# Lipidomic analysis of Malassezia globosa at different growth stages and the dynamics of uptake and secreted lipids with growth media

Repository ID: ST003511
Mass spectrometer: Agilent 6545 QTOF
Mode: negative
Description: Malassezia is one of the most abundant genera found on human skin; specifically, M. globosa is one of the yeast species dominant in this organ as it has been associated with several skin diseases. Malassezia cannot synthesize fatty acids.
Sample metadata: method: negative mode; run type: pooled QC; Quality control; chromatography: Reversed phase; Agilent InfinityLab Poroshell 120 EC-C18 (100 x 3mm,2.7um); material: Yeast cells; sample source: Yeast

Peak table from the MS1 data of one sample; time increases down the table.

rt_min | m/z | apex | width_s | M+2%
24.41 | 374.111 | 1.2e3 | 5 | -
24.41 | 405.099 | 1.2e3 | 3 | -
24.41 | 319.100 | 3.1e3 | 3 | -
24.41 | 217.052 | 2.3e3 | 4 | -
24.41 | 607.461 | 1.8e3 | 8 | -
24.41 | 403.106 | 1.5e3 | 4 | -
24.41 | 200.059 | 1.5e3 | 3 | -
24.41 | 291.069 | 1.3e3 | 4 | -
24.41 | 174.007 | 1.3e3 | 4 | -
24.41 | 263.058 | 1.2e3 | 7 | -
24.41 | 161.005 | 1.2e3 | 4 | -
24.42 | 289.058 | 2.7e3 | 4 | -
24.42 | 277.055 | 2.5e3 | 4 | -
24.42 | 275.057 | 2.2e3 | 4 | -
24.42 | 276.058 | 2.0e3 | 3 | -
24.42 | 201.056 | 2.0e3 | 5 | -
24.42 | 289.109 | 1.6e3 | 3 | -
24.42 | 172.064 | 1.6e3 | 4 | -
24.42 | 305.103 | 1.5e3 | 3 | -
24.42 | 157.013 | 1.4e3 | 5 | -
24.42 | 1177.785 | 1.1e3 | 6 | -
24.42 | 390.105 | 1.1e3 | 5 | -
24.42 | 404.102 | 1.8e3 | 3 | -
24.42 | 288.112 | 1.4e3 | 3 | -
24.42 | 220.053 | 1.3e3 | 3 | -
24.42 | 247.062 | 1.1e3 | 5 | -
24.42 | 218.032 | 1.1e3 | 5 | -
24.43 | 303.055 | 1.9e3 | 5 | -
24.43 | 175.057 | 1.0e3 | 7 | -
24.43 | 146.992 | 1.0e3 | 6 | -
24.44 | 292.056 | 1.7e3 | 4 | -
24.44 | 132.867 | 1.3e3 | 9 | -
24.44 | 304.107 | 1.1e3 | 4 | -
24.44 | 230.051 | 1.0e3 | 2 | -
24.44 | 261.004 | 1.2e3 | 5 | -
24.44 | 709.648 | 1.2e3 | 3 | -
24.44 | 1897.447 | 1.1e3 | 19 | -
24.45 | 764.602 | 1.8e3 | 19 | -
24.45 | 608.465 | 1.1e3 | 6 | -
24.45 | 202.002 | 1.0e3 | 5 | -
24.45 | 1604.373 | 1.4e3 | 19 | -
24.45 | 714.626 | 1.1e3 | 9 | -
24.47 | 149.009 | 2.6e3 | 3 | -
24.48 | 1749.410 | 1.1e3 | 18 | -
24.48 | 528.452 | 1.1e3 | 12 | -
24.49 | 444.322 | 1.8e3 | 23 | -
24.49 | 1752.410 | 1.6e3 | 33 | -
24.50 | 372.068 | 2.1e3 | 6 | -
24.50 | 531.318 | 1.1e3 | 7 | -
24.51 | 527.449 | 2.4e3 | 18 | -
24.51 | 510.320 | 1.4e3 | 10 | -
24.51 | 493.340 | 1.0e3 | 8 | -
24.51 | 1528.356 | 1.1e3 | 13 | -
24.51 | 462.334 | 1.0e3 | 7 | -
24.52 | 1751.411 | 1.8e3 | 21 | -
24.52 | 502.365 | 1.1e3 | 8 | -
24.52 | 189.022 | 1.0e3 | 14 | -
24.53 | 446.320 | 2.3e3 | 7 | -
24.53 | 755.626 | 1.4e3 | 6 | -
24.53 | 116.928 | 1.3e3 | 3 | -
24.54 | 462.314 | 1.2e3 | 6 | -
24.54 | 1754.408 | 1.1e3 | 19 | -
24.54 | 475.315 | 1.4e3 | 8 | -
24.54 | 1529.354 | 1.2e3 | 13 | 69
24.54 | 163.062 | 1.1e3 | 12 | -
24.55 | 241.058 | 2.3e3 | 14 | -
24.56 | 337.207 | 2.0e3 | 30 | -
24.56 | 713.578 | 1.5e3 | 4 | -
24.56 | 311.297 | 1.1e3 | 13 | -
24.56 | 133.010 | 2.7e3 | 4 | -
24.56 | 173.061 | 1.9e3 | 5 | -
24.56 | 200.060 | 1.6e3 | 3 | -
24.56 | 915.601 | 1.2e3 | 6 | -
24.56 | 374.111 | 1.2e3 | 4 | -
24.56 | 146.992 | 1.1e3 | 4 | -
24.56 | 954.666 | 1.1e3 | 11 | -
24.57 | 319.100 | 3.0e3 | 4 | -
24.57 | 277.055 | 2.9e3 | 4 | -
24.57 | 205.014 | 2.9e3 | 6 | -
24.57 | 165.001 | 2.6e3 | 10 | -
24.57 | 217.053 | 2.4e3 | 4 | -
24.57 | 117.000 | 2.0e3 | 2 | -
24.57 | 276.058 | 1.9e3 | 4 | -
24.57 | 288.113 | 1.5e3 | 2 | -
24.57 | 317.107 | 1.5e3 | 4 | -
24.57 | 404.103 | 1.4e3 | 4 | -
24.57 | 247.062 | 1.0e3 | 6 | -
24.57 | 1176.783 | 2.6e3 | 13 | -
24.57 | 305.104 | 2.1e3 | 3 | -
24.57 | 709.649 | 1.4e3 | 25 | -
24.57 | 384.251 | 1.3e3 | 2 | -
24.58 | 190.004 | 1.7e3 | 4 | -
24.58 | 304.107 | 1.7e3 | 3 | -
24.58 | 289.108 | 1.6e3 | 3 | -
24.58 | 405.099 | 1.5e3 | 3 | -
24.58 | 250.059 | 1.0e3 | 2 | -
24.59 | 132.014 | 1.9e3 | 5 | -
24.59 | 216.055 | 1.6e3 | 4 | -
24.59 | 202.002 | 1.4e3 | 4 | -
24.59 | 261.005 | 1.4e3 | 6 | -
